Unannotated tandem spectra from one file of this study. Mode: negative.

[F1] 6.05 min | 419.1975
strong (>30%): 419.200
medium (5-30%): 323.118 350.128
weak (<5%): 172.028 173.036 202.079 307.122 333.126

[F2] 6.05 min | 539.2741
strong (>30%): 181.072 419.198 476.278
medium (5-30%): 118.051 202.079 279.160 373.129 420.201 477.282 520.268
weak (<5%): 101.024 145.963 161.045 179.056 203.082 227.077 287.223 421.204 427.249 478.284

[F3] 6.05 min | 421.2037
strong (>30%): 421.204
medium (5-30%): 202.079 309.107 324.120 325.122 351.130 352.133

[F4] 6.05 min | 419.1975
strong (>30%): 419.200
medium (5-30%): 323.118 350.128
weak (<5%): 172.028 173.036 307.121 308.106 333.126

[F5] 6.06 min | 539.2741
strong (>30%): 539.274

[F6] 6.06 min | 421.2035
strong (>30%): 325.123 421.204
medium (5-30%): 172.028 173.034 174.038 202.079 308.103 309.108 324.120 334.129 335.132 351.131 352.133
weak (<5%): 323.116

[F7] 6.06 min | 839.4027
strong (>30%): 323.117 419.199
medium (5-30%): 172.028 173.036 202.079 333.125 350.128
weak (<5%): 147.033 324.121 420.201

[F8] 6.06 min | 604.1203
strong (>30%): 604.120

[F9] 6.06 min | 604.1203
strong (>30%): 126.905
medium (5-30%): 202.079 232.062 408.145 535.050 604.121
weak (<5%): 189.043 302.989 407.138

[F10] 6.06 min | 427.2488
strong (>30%): 427.249

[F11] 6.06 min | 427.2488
strong (>30%): 427.249
weak (<5%): 202.079

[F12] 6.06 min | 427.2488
strong (>30%): 427.249
medium (5-30%): 202.079

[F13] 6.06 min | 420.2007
strong (>30%): 308.105 324.120 351.121 420.202
medium (5-30%): 172.028 173.035 174.040 175.028 202.079 209.061 323.116 334.129 350.127
weak (<5%): 147.033 148.038 175.077 189.043 203.087 225.055 238.051 252.066 253.045 265.087 306.108 307.122 309.098 333.126

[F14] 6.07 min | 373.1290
strong (>30%): 373.129

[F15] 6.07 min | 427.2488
strong (>30%): 427.249
weak (<5%): 202.079

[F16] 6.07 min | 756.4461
strong (>30%): 279.233 476.278
medium (5-30%): 196.038 202.079 712.493
weak (<5%): 477.281

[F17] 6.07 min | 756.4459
strong (>30%): 756.446

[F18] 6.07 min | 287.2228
strong (>30%): 287.223

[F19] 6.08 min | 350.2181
strong (>30%): 61.989 323.117
medium (5-30%): 172.028 173.036 202.079 333.126

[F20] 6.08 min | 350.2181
strong (>30%): 61.988 202.079

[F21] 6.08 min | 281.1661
strong (>30%): 279.160

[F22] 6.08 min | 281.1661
strong (>30%): 237.177 281.166
medium (5-30%): 235.171 236.174
weak (<5%): 202.079

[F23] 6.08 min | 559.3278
strong (>30%): 559.328

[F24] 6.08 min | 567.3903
strong (>30%): 567.390

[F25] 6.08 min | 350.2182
strong (>30%): 61.988
medium (5-30%): 202.079 287.223

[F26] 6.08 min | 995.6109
strong (>30%): 279.233 476.279 995.612
medium (5-30%): 196.038 477.282

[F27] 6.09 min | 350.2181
strong (>30%): 61.988 323.117
medium (5-30%): 172.028 173.036 202.079 287.223 333.125

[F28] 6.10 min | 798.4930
strong (>30%): 798.493

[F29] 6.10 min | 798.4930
strong (>30%): 279.160
medium (5-30%): 235.170 798.493
weak (<5%): 280.163

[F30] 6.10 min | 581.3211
strong (>30%): 61.988 581.321
medium (5-30%): 202.079 504.310
weak (<5%): 279.160

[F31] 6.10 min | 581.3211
strong (>30%): 61.988 581.321
medium (5-30%): 202.079

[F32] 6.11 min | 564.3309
strong (>30%): 564.331

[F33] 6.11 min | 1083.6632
strong (>30%): 279.232 504.309 564.330
medium (5-30%): 224.069 505.315 565.333 1083.661
weak (<5%): 280.236

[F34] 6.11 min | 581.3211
strong (>30%): 61.988 581.321
medium (5-30%): 504.309

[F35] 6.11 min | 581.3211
strong (>30%): 61.988 581.321
medium (5-30%): 202.079

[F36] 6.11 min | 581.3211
strong (>30%): 61.988 581.321
medium (5-30%): 504.310
weak (<5%): 202.079

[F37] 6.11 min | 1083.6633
strong (>30%): 279.233 504.310 564.331
medium (5-30%): 224.069 505.318 565.335 1083.663
weak (<5%): 202.079 280.237

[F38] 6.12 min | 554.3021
strong (>30%): 554.302

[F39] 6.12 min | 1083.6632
strong (>30%): 279.233 504.309
medium (5-30%): 224.069 505.315 564.330
weak (<5%): 152.996 168.043 280.236

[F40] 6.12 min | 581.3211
strong (>30%): 554.302 581.321
medium (5-30%): 555.305 556.299 557.302
